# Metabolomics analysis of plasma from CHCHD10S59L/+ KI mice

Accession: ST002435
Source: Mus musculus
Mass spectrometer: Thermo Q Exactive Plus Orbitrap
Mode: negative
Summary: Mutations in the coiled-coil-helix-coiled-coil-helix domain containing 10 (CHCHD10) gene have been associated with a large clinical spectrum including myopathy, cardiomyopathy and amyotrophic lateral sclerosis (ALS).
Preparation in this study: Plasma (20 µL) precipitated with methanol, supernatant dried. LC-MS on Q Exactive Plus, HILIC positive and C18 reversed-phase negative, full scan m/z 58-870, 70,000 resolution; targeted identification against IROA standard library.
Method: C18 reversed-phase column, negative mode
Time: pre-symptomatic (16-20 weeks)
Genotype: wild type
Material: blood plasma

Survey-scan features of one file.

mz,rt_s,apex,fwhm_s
265.995,51,2.6e5,2
323.979,51,2.4e5,4
328.968,51,2.2e5,2
103.039,51,2.0e5,4
491.991,51,1.9e5,1
312.995,52,1.0e6,2
329.945,52,8.1e5,2
102.956,52,4.9e5,2
424.032,52,4.8e5,2
404.875,52,4.4e5,1
267.963,52,4.3e5,3
387.922,52,4.2e5,2
363.926,52,3.8e5,2
478.829,52,3.4e5,2
282.919,52,3.2e5,3
308.099,52,3.1e5,2
402.878,52,2.9e5,1
432.954,52,2.8e5,1
420.849,52,2.8e5,2
166.028,52,1.9e5,3
255.014,52,1.4e6,1
99.924,52,1.3e6,2
322.083,52,1.2e6,2
175.047,52,1.2e6,2
371.948,52,9.1e5,2
427.921,52,7.7e5,1
163.024,52,7.7e5,3
341.944,52,7.2e5,2
318.877,52,7.0e5,2
258.039,52,6.8e5,1
439.086,52,5.7e5,2
162.040,52,5.7e5,1
285.096,52,5.4e5,3
349.966,52,5.4e5,2
452.050,52,5.3e5,1
182.012,52,5.1e5,1
712.738,52,5.0e5,1
133.013,52,4.9e5,3
500.855,52,4.5e5,1
132.922,52,4.5e5,2
313.020,52,4.5e5,2
103.002,52,4.5e5,3
532.925,52,4.2e5,2
272.066,52,4.2e5,1
494.803,52,4.1e5,1
273.024,52,3.8e5,2
113.925,52,3.8e5,1
572.009,52,3.4e5,1
474.032,52,3.1e5,2
185.056,52,3.1e5,4
516.951,52,3.0e5,1
218.932,52,2.7e5,3
461.903,52,2.6e5,1
89.034,52,2.5e5,2
319.055,52,2.5e5,1
491.907,52,2.4e5,2
243.039,52,2.3e5,1
529.863,52,2.3e5,2
133.024,52,2.2e5,1
104.953,52,2.1e5,3
347.999,52,1.9e5,2
136.006,52,1.9e5,2
532.842,52,1.4e6,1
554.824,52,1.3e6,1
425.081,52,1.2e6,3
570.798,52,1.2e6,1
221.984,52,1.1e6,1
548.816,52,1.1e6,1
333.060,52,9.9e5,2
592.780,52,9.3e5,1
382.104,52,8.8e5,1
324.094,52,8.6e5,1
291.013,52,8.4e5,2
576.806,52,7.1e5,2
652.801,52,6.4e5,1
380.896,52,6.4e5,1
357.000,52,5.7e5,1
523.058,52,5.1e5,1
296.895,52,4.8e5,1
405.092,52,4.7e5,1
231.062,52,4.5e5,2
586.771,52,4.4e5,1
706.731,52,3.2e5,1
316.908,52,3.2e5,4
210.028,52,2.8e5,6
368.060,52,2.7e5,2
178.940,52,2.6e5,1
231.955,52,2.5e5,1
465.794,52,2.3e5,1
239.034,52,2.2e5,1
740.220,52,2.1e5,1
352.094,52,2.1e5,2
428.857,53,1.4e6,1
197.894,53,1.2e6,1
292.073,53,9.3e5,3
410.821,53,9.1e5,1
176.056,53,9.0e5,2
149.008,53,8.7e5,2
191.019,53,8.7e5,2
179.019,53,8.2e5,1
394.846,53,8.1e5,1
332.846,53,8.0e5,1
412.966,53,7.4e5,2
274.105,53,7.2e5,2
158.846,53,6.1e5,1
305.918,53,6.1e5,2
219.866,53,5.4e5,2
198.893,53,5.1e5,1
395.064,53,5.1e5,1
608.754,53,5.0e5,1
169.954,53,4.5e5,2
237.025,53,4.4e5,1
488.795,53,4.0e5,2
399.096,53,3.9e5,1
396.084,53,3.4e5,1
254.989,53,3.2e5,2
440.027,53,2.9e5,1
242.960,53,2.9e5,2
470.925,53,2.7e5,2
294.070,53,2.7e5,3
378.982,53,2.7e5,2
403.794,53,2.5e5,1
294.977,53,2.2e5,1
372.082,53,2.2e5,2
426.794,53,2.0e5,1
259.808,53,1.4e6,2
172.898,53,1.4e6,2
348.820,53,7.7e5,1
292.859,53,7.2e5,1
319.812,53,7.0e5,2
230.858,53,5.9e5,2
368.835,53,5.8e5,2
334.992,53,5.6e5,1
292.961,53,5.5e5,1
438.011,53,5.5e5,2
223.046,53,5.3e5,4
334.843,53,5.2e5,1
381.812,53,4.9e5,1
350.817,53,4.8e5,1
256.877,53,4.7e5,2
250.994,53,4.5e5,2
321.809,53,4.5e5,1
138.914,53,4.3e5,2
288.817,53,3.6e5,2
252.905,53,3.5e5,1
234.900,53,3.4e5,3
341.895,53,3.0e5,2
201.965,53,2.7e5,1
408.776,53,2.5e5,1
227.944,53,2.4e5,2
286.843,53,2.1e5,1
136.917,53,1.0e6,2
228.861,53,9.7e5,2
303.921,53,9.7e5,2
223.831,53,9.0e5,3
150.886,53,7.1e5,3
302.993,53,5.3e5,2
261.806,53,4.2e5,2
211.970,53,3.8e5,3
286.820,53,3.8e5,2
234.869,53,3.4e5,2
181.965,53,2.7e5,2
225.828,53,2.5e5,2
206.869,53,2.0e5,2
152.883,53,7.0e5,2
189.988,53,6.9e5,3
380.006,53,5.6e5,3
166.860,53,4.4e5,2
221.863,53,4.2e5,2
168.857,53,3.5e5,2
188.866,53,3.2e5,3
270.846,53,2.7e5,2
339.898,53,2.7e5,3
256.895,54,2.8e5,3
191.985,54,2.4e5,2
192.988,54,2.1e5,2
258.057,54,1.9e5,2
256.059,54,5.2e5,2
112.895,54,4.0e5,4
144.869,54,2.7e5,11
156.895,54,3.3e5,5
197.022,55,8.5e5,4
258.982,55,5.3e5,2
262.987,55,2.7e5,2
200.805,55,1.2e6,4
260.980,55,5.1e5,2
271.034,55,3.5e5,3
166.835,55,3.5e5,3
213.017,55,3.4e5,5
149.045,55,2.2e5,8
230.072,55,2.2e5,2
379.925,55,1.9e5,4
255.060,55,8.1e5,4
211.830,55,2.3e5,3
208.072,55,2.3e5,1
175.072,55,2.0e5,4
278.055,55,4.1e5,2
124.890,55,2.1e5,4
203.799,56,1.1e6,4
161.841,56,3.0e5,11
379.083,56,1.8e5,2
216.064,56,6.6e5,2
295.008,56,6.4e5,2
377.086,56,6.2e5,2
310.982,56,5.8e5,1
273.026,56,5.3e5,2
289.000,56,3.8e5,2
240.099,56,2.4e5,6
385.137,56,2.2e5,4
297.005,56,2.2e5,2
127.869,56,2.2e5,4
491.081,56,1.9e5,1
171.077,56,8.5e5,2
453.125,56,7.5e5,1
375.909,56,7.1e5,1
372.982,56,5.7e5,2
377.906,56,5.0e5,2
431.143,56,4.9e5,2
339.932,56,4.4e5,2
469.098,56,3.8e5,1
341.929,56,2.8e5,2
267.073,56,2.3e5,2
143.081,56,1.9e5,2
351.000,57,1.4e6,2
357.009,57,9.6e5,1
285.990,57,8.4e5,4
448.978,57,6.9e5,1
274.888,57,6.1e5,1
247.093,57,5.7e5,2
178.884,57,5.4e5,1
353.037,57,5.3e5,2
454.986,57,5.1e5,1
470.960,57,4.4e5,1
331.055,57,4.1e5,2
225.828,57,3.5e5,2
149.008,57,3.3e5,2
176.056,57,3.1e5,2
439.086,57,3.0e5,1
450.839,57,2.5e5,1
286.843,57,2.2e5,1
369.011,57,2.0e5,4
190.861,57,1.9e5,2
341.793,57,1.9e5,2
198.917,57,1.4e6,2
319.812,57,1.3e6,1
330.880,57,1.0e6,1
165.040,57,9.4e5,2
261.805,57,9.1e5,2
158.925,57,8.9e5,1
292.924,57,8.7e5,1
336.888,57,8.4e5,1
412.883,57,8.2e5,1
383.967,57,7.9e5,1
321.809,57,6.8e5,1
99.924,57,6.4e5,2
352.862,57,6.0e5,1
98.973,57,5.8e5,2
381.812,57,5.8e5,2
277.033,57,4.8e5,2
434.865,57,4.4e5,1
144.922,57,4.3e5,2
290.862,57,4.2e5,2
116.920,57,3.8e5,1
308.099,57,3.8e5,2
188.865,57,3.8e5,2
383.809,57,2.9e5,1
219.839,57,2.6e5,2
258.039,57,2.3e5,2
167.836,57,2.3e5,2
403.794,57,2.2e5,1
301.045,57,2.0e5,1
326.989,57,1.9e5,2
268.984,57,1.8e5,1
138.889,57,9.7e5,7
172.899,57,7.1e5,2
209.030,57,6.9e5,2
156.865,57,3.2e5,11
179.019,57,2.9e5,2
118.997,57,2.5e5,2
356.999,57,2.4e5,1
184.985,57,2.3e5,2
94.980,57,2.2e5,2
178.893,57,2.1e5,2
127.003,57,2.0e5,3
234.820,57,2.0e5,2
446.674,57,1.9e5,4
333.060,57,2.6e5,2
151.873,58,2.7e5,6
118.898,58,2.2e5,8
78.917,58,1.3e6,5
102.018,58,4.8e5,6
169.833,58,2.0e5,3
202.802,58,2.9e5,6
213.802,59,2.6e5,6
283.055,59,3.2e5,4
242.758,59,3.0e5,5
208.811,59,1.9e5,4
173.842,59,3.3e5,7
237.765,60,3.9e5,6
175.839,60,3.5e5,6
245.043,60,2.4e5,5
163.846,60,8.9e5,6
176.836,60,8.8e5,8
211.805,60,8.0e5,5
154.868,60,7.1e5,7
78.917,60,1.3e6,5
207.811,60,1.2e6,6
122.893,60,9.2e5,4
278.911,60,1.8e5,3
165.843,60,3.3e5,5
251.787,60,2.5e5,5
287.706,61,8.1e5,5
289.703,61,4.4e5,4
127.869,61,3.4e5,4
349.961,61,2.7e5,4
285.708,61,1.0e6,5
161.849,61,8.2e5,6
152.871,61,2.7e5,5
80.973,61,2.6e5,11
210.808,61,2.2e5,5
151.017,61,2.1e5,5
177.844,61,8.6e5,5
125.872,61,5.3e5,5
173.056,61,5.3e5,4
124.890,61,3.7e5,4
122.893,62,1.0e6,2
162.842,62,1.3e6,11
157.862,62,1.3e6,9
146.866,62,2.0e5,10
215.868,62,1.4e6,4
179.841,62,7.3e5,5
203.844,62,4.0e5,5
187.873,62,3.0e5,3
247.750,62,2.2e5,6
189.870,62,2.0e5,3
219.862,62,1.9e5,2
164.839,62,1.2e6,10
297.733,62,1.0e6,6
217.865,62,9.3e5,4
295.736,62,8.7e5,3
152.995,62,6.9e5,2
159.859,62,6.4e5,5
299.731,62,5.1e5,6
166.835,62,4.9e5,5
154.898,62,4.4e5,11
283.710,62,4.2e5,4
181.838,62,2.4e5,5
127.869,63,3.1e5,2
146.081,63,2.9e5,3
168.831,63,2.8e5,6
141.867,63,2.3e5,4
437.931,63,2.7e5,2
417.928,63,2.1e5,2
401.954,63,8.2e5,2
451.925,63,3.9e5,1
453.923,63,2.8e5,2
351.022,63,2.8e5,2
411.043,63,5.7e5,2
255.060,63,5.0e5,2
335.048,63,4.4e5,3
403.951,63,2.4e5,2
271.034,64,2.2e5,2
151.873,64,2.1e5,2
348.999,64,6.9e5,4
412.991,64,2.4e5,2
643.113,64,2.3e5,2
88.038,64,2.2e5,1
672.063,64,1.3e6,3
379.972,64,1.0e6,4
291.219,64,6.3e5,3
329.030,64,4.5e5,2
416.099,64,2.5e5,3
134.852,64,2.4e5,2
157.061,64,2.4e5,4
145.923,64,2.3e5,2
703.134,64,3.3e5,2
88.038,65,6.0e5,2
111.008,65,4.9e5,4
118.997,65,4.2e5,8
627.139,65,4.2e5,4
115.002,65,3.7e5,3
381.969,65,3.5e5,5
129.018,65,2.9e5,2
133.923,65,2.8e5,7
100.925,65,2.5e5,1
315.071,65,2.5e5,2
117.018,65,2.3e5,2
196.976,65,2.1e5,2
463.098,65,1.9e5,2
144.922,65,1.3e6,10
234.081,65,8.3e5,6
173.008,65,8.1e5,4
426.986,65,5.5e5,3
547.151,65,4.1e5,5
118.898,65,3.4e5,4
189.088,65,2.4e5,2
290.952,65,1.0e6,3
72.992,65,3.5e5,6
673.066,65,3.2e5,3
623.133,65,3.1e5,3
